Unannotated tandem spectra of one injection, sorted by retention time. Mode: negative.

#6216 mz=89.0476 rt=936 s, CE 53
picco 71.0139: 100
picco 87.0093: 56
picco 72.9931: 22

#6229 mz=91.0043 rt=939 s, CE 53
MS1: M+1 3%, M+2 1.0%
picco 62.1368: 100
picco 51.9324: 91
picco 63.5063: 91
picco 50.3712: 88
picco 72.7160: 82

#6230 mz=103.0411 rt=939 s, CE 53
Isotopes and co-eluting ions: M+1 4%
picco 59.0137: 100
picco 73.0297: 68
picco 103.0412: 66
picco 57.0343: 34

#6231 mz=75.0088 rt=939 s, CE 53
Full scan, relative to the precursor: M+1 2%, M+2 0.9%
picco 75.0090: 100
picco 73.4684: 9
picco 67.5488: 7
picco 55.8952: 7
picco 50.4018: 7

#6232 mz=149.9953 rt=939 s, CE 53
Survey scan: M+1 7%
picco 128.3502: 100
picco 112.1650: 99
picco 89.3304: 95
picco 84.1185: 92
picco 63.5600: 80

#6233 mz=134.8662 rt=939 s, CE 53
picco 134.8665: 100
picco 75.0092: 10
picco 55.0150: 7

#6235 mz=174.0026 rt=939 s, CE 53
picco 61.9883: 100
picco 91.9765: 5
picco 128.6819: 4
picco 82.2448: 4
picco 60.1044: 4

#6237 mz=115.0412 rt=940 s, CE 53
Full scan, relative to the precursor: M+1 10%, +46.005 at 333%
picco 110.0741: 100
picco 51.9589: 95
picco 55.4911: 86
picco 50.2586: 80

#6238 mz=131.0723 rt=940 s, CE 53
picco 85.0663: 100
picco 102.9897: 99
picco 74.9940: 66
picco 88.9029: 57

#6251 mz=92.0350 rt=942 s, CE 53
picco 92.0354: 100
picco 87.0150: 6
picco 70.0439: 5
picco 55.9642: 5
picco 68.0883: 5
picco 60.0917: 5
picco 86.0704: 5
picco 84.0760: 5
picco 52.0672: 5
picco 56.9240: 5
picco 75.0873: 4
picco 53.9189: 4
picco 52.0790: 3

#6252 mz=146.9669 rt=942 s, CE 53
picco 61.9883: 100
picco 124.9177: 4
picco 88.0981: 4
picco 53.0684: 3

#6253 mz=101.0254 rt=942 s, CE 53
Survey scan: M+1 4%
picco 91.9743: 100
picco 69.9855: 86
picco 59.0134: 86
picco 77.8981: 81
picco 82.1177: 80
picco 71.0820: 69

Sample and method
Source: Rattus norvegicus
MS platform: Thermo Q Exactive Orbitrap
Study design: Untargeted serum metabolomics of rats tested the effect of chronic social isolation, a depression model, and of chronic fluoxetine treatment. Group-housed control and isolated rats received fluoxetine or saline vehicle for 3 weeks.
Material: serum
Health: control (group housed)
Time: 3 weeks treatment
Treatment: vehicle (saline)
Sample: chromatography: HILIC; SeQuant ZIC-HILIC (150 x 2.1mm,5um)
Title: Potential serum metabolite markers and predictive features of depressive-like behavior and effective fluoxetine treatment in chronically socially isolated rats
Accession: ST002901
